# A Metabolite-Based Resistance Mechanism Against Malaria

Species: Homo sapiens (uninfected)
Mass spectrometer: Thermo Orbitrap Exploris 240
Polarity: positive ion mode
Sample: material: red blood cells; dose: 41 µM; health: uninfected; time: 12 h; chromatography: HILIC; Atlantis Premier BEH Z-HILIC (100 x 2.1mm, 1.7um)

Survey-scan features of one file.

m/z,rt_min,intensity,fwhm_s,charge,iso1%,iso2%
223.9879,14.88,5.0e4,111,-,-,-
721.3826,14.89,2.3e5,11,-,-,-
885.5202,14.89,1.2e5,12,-,-,-
892.4098,14.89,1.0e5,25,-,-,-
889.9988,14.89,9.9e4,9,-,-,-
839.2219,14.89,9.7e4,27,-,-,-
839.3319,14.89,8.0e4,10,-,-,-
74.0975,14.89,7.9e4,16,-,-,-
759.8006,14.89,7.3e4,6,-,-,-
756.4999,14.89,7.2e4,6,-,-,-
759.8991,14.89,6.4e4,6,-,-,-
424.1011,14.89,5.7e4,6,-,-,-
714.8080,14.91,5.5e4,13,-,-,-
841.8887,14.92,1.3e5,12,-,-,-
843.1644,14.92,8.1e4,13,-,-,-
839.8872,14.94,6.0e4,6,-,-,-
848.1086,14.94,5.1e4,11,-,-,-
114.0659,14.95,3.5e5,282,-,-,-
799.5789,14.95,2.3e5,7,-,-,-
798.9464,14.95,8.4e4,18,-,-,-
798.7877,14.95,6.4e4,5,-,-,-
895.4665,14.95,5.9e4,8,-,-,-
846.3849,14.95,5.8e4,13,-,-,-
779.7908,14.97,1.2e5,4,-,-,-
799.8398,14.97,9.2e4,9,-,-,-
846.1634,14.97,7.1e4,6,-,-,-
838.4393,14.97,5.5e4,10,3,215,-
893.2342,14.99,2.7e5,10,-,-,-
757.6515,14.99,1.2e5,5,-,-,-
887.2903,14.99,1.0e5,12,-,-,-
842.0548,14.99,1.0e5,12,-,-,-
894.5822,14.99,1.0e5,16,-,-,-
887.5265,14.99,7.7e4,19,-,-,-
714.7249,14.99,6.7e4,9,-,-,-
840.8319,14.99,6.7e4,6,-,-,-
839.6654,14.99,6.5e4,14,-,-,-
759.4012,15.00,2.9e5,16,-,-,-
842.8884,15.00,1.6e5,16,-,-,-
839.7207,15.00,1.3e5,17,-,-,-
888.1151,15.00,1.2e5,10,-,-,-
840.7765,15.00,1.1e5,13,-,-,-
890.0566,15.00,1.1e5,24,-,-,-
841.9983,15.00,1.0e5,7,-,-,-
887.4080,15.00,1.0e5,14,-,-,-
838.9969,15.00,9.6e4,14,2,73,-
837.9962,15.00,7.8e4,7,2,65,-
844.7745,15.02,1.3e5,13,1,61,-
723.0960,15.02,1.0e5,8,-,-,-
885.4647,15.02,7.5e4,16,-,-,-
797.6322,15.02,6.6e4,13,-,-,-
887.4663,15.02,6.1e4,9,-,-,-
796.5767,15.02,5.7e4,11,-,-,-
896.5830,15.03,1.4e5,36,-,-,-
839.1650,15.03,1.4e5,13,-,-,-
802.2593,15.03,1.2e5,10,-,-,-
892.7035,15.03,7.1e4,13,-,-,-
890.1162,15.03,6.9e4,11,-,-,-
794.6307,15.03,6.2e4,9,-,-,-
893.6462,15.05,1.3e5,6,-,-,-
212.0426,15.05,1.2e5,40,-,-,-
838.7188,15.05,1.1e5,4,3,93,-
846.6075,15.05,1.1e5,10,-,-,-
800.4199,15.05,1.1e5,12,-,-,-
845.9411,15.05,9.7e4,10,-,-,-
756.5989,15.05,8.6e4,9,-,-,-
887.5841,15.05,7.5e4,4,-,-,-
885.7419,15.05,7.4e4,7,-,-,-
893.8780,15.05,7.0e4,16,-,-,-
802.4183,15.05,6.5e4,11,-,-,-
794.4691,15.05,6.5e4,6,-,-,-
759.5516,15.06,2.4e5,14,-,-,-
798.6855,15.06,1.3e5,10,-,-,-
721.4304,15.06,1.2e5,15,-,-,-
894.4682,15.06,1.1e5,7,-,-,-
896.6427,15.06,1.1e5,12,-,-,-
893.8187,15.06,1.1e5,15,-,-,-
839.5531,15.06,1.0e5,7,-,-,-
796.5250,15.06,8.5e4,15,-,-,-
888.8202,15.06,7.6e4,9,-,-,-
847.4392,15.06,6.1e4,13,-,-,-
848.8253,15.06,5.5e4,6,-,-,-
892.1726,15.08,1.2e5,6,-,-,-
798.5789,15.08,1.1e5,18,-,-,-
802.4708,15.08,1.1e5,8,-,-,-
846.7745,15.08,9.5e4,11,-,-,-
844.8305,15.08,9.2e4,28,-,-,-
802.5756,15.08,8.3e4,11,-,-,-
848.9392,15.08,6.5e4,12,-,-,-
114.0547,15.08,5.5e4,183,-,-,-
796.1037,15.09,1.4e5,17,-,-,-
796.4729,15.09,1.4e5,6,-,-,-
838.1088,15.09,1.1e5,23,-,-,-
885.5763,15.09,9.5e4,30,-,-,-
714.8918,15.09,9.2e4,12,-,-,-
797.7887,15.09,7.7e4,13,-,-,-
888.8787,15.09,6.7e4,6,-,-,-
721.0973,15.11,1.4e5,8,-,-,-
838.2741,15.11,1.1e5,12,2,113,-
892.8202,15.11,1.1e5,6,-,-,-
798.1571,15.11,8.7e4,13,-,-,-
